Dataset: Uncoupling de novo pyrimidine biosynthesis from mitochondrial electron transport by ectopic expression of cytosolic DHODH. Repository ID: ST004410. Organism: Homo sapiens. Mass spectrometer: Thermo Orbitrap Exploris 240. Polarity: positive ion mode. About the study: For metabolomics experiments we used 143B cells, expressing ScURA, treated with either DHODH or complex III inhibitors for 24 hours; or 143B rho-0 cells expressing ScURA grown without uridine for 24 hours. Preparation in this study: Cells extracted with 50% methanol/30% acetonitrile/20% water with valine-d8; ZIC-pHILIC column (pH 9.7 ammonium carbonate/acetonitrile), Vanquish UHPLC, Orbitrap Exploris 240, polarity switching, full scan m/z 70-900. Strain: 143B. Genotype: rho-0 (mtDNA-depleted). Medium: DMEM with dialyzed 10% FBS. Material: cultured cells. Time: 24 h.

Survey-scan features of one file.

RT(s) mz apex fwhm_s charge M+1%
67 780.554 3.0e6 11 1 59
67 678.507 2.9e6 11 1 39
67 81.395 2.7e6 10 - -
67 744.555 2.4e6 12 1 48
67 663.454 2.3e6 11 1 51
67 836.617 2.2e6 11 1 55
67 84.510 2.0e6 11 - -
67 718.539 2.0e6 13 1 48
67 84.286 1.7e6 9 - -
67 716.559 1.5e6 10 1 39
67 692.559 1.5e6 12 1 45
67 766.575 1.4e6 10 1 43
67 87.400 1.4e6 11 - -
67 702.562 1.3e6 12 - -
67 754.537 1.2e6 14 1 43
67 804.554 1.2e6 9 1 35
68 746.606 3.8e6 12 - -
68 794.606 3.6e6 11 1 52
68 703.575 3.2e6 13 1 42
68 792.590 2.6e6 11 1 53
68 675.544 1.4e6 15 1 41
68 772.621 1.3e6 12 1 55
69 770.607 1.6e6 11 1 49
70 762.591 4.9e6 12 - -
70 701.559 2.7e6 13 - -
70 681.484 1.6e6 11 - -
70 149.023 1.4e6 13 - -
71 747.609 1.7e6 13 - -
72 100.076 3.0e6 9 - -
75 879.883 1.9e6 6 - -
75 880.083 1.2e6 6 - -
77 430.203 1.7e6 20 - -
78 432.238 7.2e7 20 1 26
78 296.258 3.8e6 20 - -
78 294.206 1.6e6 20 1 19
78 147.065 1.2e6 22 - -
78 387.180 4.2e8 18 1 25
78 267.123 2.1e7 19 - -
78 406.213 1.3e7 18 - -
78 105.070 9.9e6 19 - -
78 369.170 8.4e6 18 - -
78 281.102 7.2e6 17 - -
78 121.065 3.1e6 17 1 11
78 414.285 1.9e6 21 1 29
78 523.359 1.3e6 19 - -
78 311.185 1.2e6 10 1 30
79 280.263 2.8e6 20 - -
79 298.274 2.4e6 20 1 24
79 388.177 1.8e6 6 - -
80 404.189 3.2e6 17 1 27
80 792.386 1.2e6 12 - -
81 404.193 3.1e6 16 1 27
81 370.173 1.9e6 17 1 19
82 268.126 3.9e6 18 - -
82 407.215 1.6e6 18 - -
83 404.206 4.1e8 19 1 24
83 790.380 9.9e6 13 1 51
83 387.167 3.3e6 17 1 17
83 522.355 3.2e6 22 - -
83 387.196 2.8e6 14 - -
83 390.188 1.7e6 17 - -
83 96.795 1.5e6 18 - -
83 101.052 1.5e6 18 - -
84 226.180 6.3e6 4 - -
84 335.106 4.4e6 7 1 18
84 160.043 1.5e6 8 - -
84 524.371 1.4e6 22 - -
85 244.191 7.3e6 4 1 18
85 496.340 5.2e6 18 1 32
85 341.196 1.2e6 21 1 24
85 420.202 1.2e6 11 - -
86 158.154 2.3e6 10 1 17
86 490.244 2.2e6 21 1 31
86 207.159 2.1e6 7 - -
86 294.243 1.2e6 18 - -
87 226.180 9.9e6 5 1 16
87 192.138 4.3e6 10 1 11
90 404.220 2.4e6 19 - -
90 387.193 2.2e6 19 - -
90 387.196 2.1e6 6 - -
90 404.224 2.1e6 6 - -
90 482.360 1.3e6 18 - -
90 409.163 1.2e6 15 1 26
91 212.164 3.3e6 6 1 12
91 182.154 2.3e6 7 1 15
91 230.175 2.2e6 6 - -
91 343.296 1.2e6 8 1 25
92 231.170 1.4e6 6 - -
92 300.202 1.3e6 5 - -
92 239.149 2.5e6 5 1 11
93 285.133 8.2e6 5 1 17
93 165.076 6.2e6 5 1 5
93 239.139 4.8e6 5 1 13
93 195.123 4.1e6 4 1 10
93 445.233 3.0e6 4 1 28
93 100.076 2.9e6 33 - -
93 302.160 2.3e6 4 1 12
93 170.118 2.0e6 4 - -
93 198.149 2.0e6 4 - -
93 591.242 1.7e6 4 - -
93 188.128 1.2e6 5 - -
94 307.115 9.1e6 6 1 16
94 388.196 2.0e6 7 - -
94 323.089 1.5e6 9 1 15
95 104.071 4.5e6 12 - -
95 190.107 3.9e6 14 1 9
95 194.085 3.0e6 16 1 7
96 330.191 7.9e6 12 1 18
96 234.077 2.2e6 36 - -
97 171.113 5.6e6 9 1 8
98 114.091 9.9e6 6 - -
100 220.118 2.0e7 7 1 0
100 212.095 1.4e7 20 1 0
100 114.091 1.4e7 9 1 6
100 221.121 1.9e6 8 1 10
100 305.125 1.3e6 8 1 17
100 213.098 1.2e6 22 - -
113 104.071 2.8e6 7 - -
115 100.076 2.6e6 12 - -
119 104.071 2.1e6 13 - -
120 220.118 2.3e6 7 1 11
124 114.091 2.0e6 8 - -
130 100.076 2.6e6 6 - -
138 100.076 3.1e6 13 - -
141 100.076 3.1e6 7 - -
150 100.076 3.6e6 12 - -
150 285.133 3.4e6 5 1 16
150 307.115 3.2e6 6 1 13
150 212.095 2.8e6 10 - -
150 165.076 2.6e6 5 1 6
151 332.331 1.5e7 7 1 25
151 239.139 8.4e6 4 1 13
151 326.378 3.7e6 6 1 23
151 306.181 2.7e6 4 1 17
151 226.180 2.4e6 4 1 14
151 69.045 2.3e6 4 - -
151 360.363 1.5e6 5 1 24
151 293.244 1.4e6 6 1 15
152 304.300 2.0e7 33 1 22
152 298.097 1.0e7 4 1 12
152 123.055 6.0e6 4 - -
152 167.093 5.8e6 4 - -
152 118.086 4.4e6 4 1 5
152 170.118 3.5e6 4 - -
152 104.071 2.4e6 4 - -
152 219.134 2.3e6 4 - -
152 229.155 2.3e6 3 - -
152 215.139 2.2e6 4 1 11
152 189.123 1.9e6 4 - -
152 203.139 1.7e6 4 - -
152 188.128 1.7e6 4 - -
152 139.050 1.7e6 3 - -
152 140.082 1.7e6 4 - -
152 233.150 1.6e6 4 - -
152 354.145 1.4e6 4 1 18
152 146.027 1.2e6 3 - -
152 204.123 1.2e6 4 - -
152 168.066 1.8e6 5 1 9
152 271.075 1.2e6 4 1 11
154 220.118 5.3e6 5 - -
154 171.113 1.7e6 6 - -
155 104.071 2.4e6 14 - -
163 232.154 1.2e6 10 1 14
166 221.121 5.6e6 6 - -
166 100.076 3.1e6 12 - -
169 220.118 7.0e7 12 1 10
169 104.071 2.3e6 20 - -
169 202.107 1.4e6 11 1 9
170 242.100 9.1e6 12 - -
171 220.121 1.4e6 6 - -
172 171.113 1.7e6 22 - -
174 305.124 6.6e6 15 1 15
177 100.076 2.8e6 7 - -
180 171.113 1.6e6 4 - -
185 100.076 2.9e6 11 - -
185 166.086 1.6e6 8 - -
188 171.113 1.6e6 12 - -
190 166.086 2.2e6 5 - -
195 166.086 2.8e6 8 - -
203 104.071 2.1e6 6 - -
204 166.086 1.4e7 6 - -
204 171.113 1.6e6 11 - -
209 120.081 5.7e6 3 - -
211 120.081 9.0e6 9 - -
211 100.076 2.9e6 14 - -
211 194.085 2.0e6 9 - -
211 171.113 1.9e6 6 - -
212 234.077 3.0e6 168 1 8
213 166.086 5.9e7 11 1 10
213 104.071 2.7e6 22 - -
214 171.113 1.9e6 6 - -
216 120.081 8.2e6 9 - -
216 194.085 1.7e6 7 - -
217 85.076 2.0e6 4 - -
222 132.102 2.6e6 7 - -
223 100.076 2.8e6 5 - -
226 120.081 1.5e6 7 - -
227 132.102 5.2e6 4 - -
229 100.076 2.8e6 8 - -
233 100.076 2.9e6 8 - -
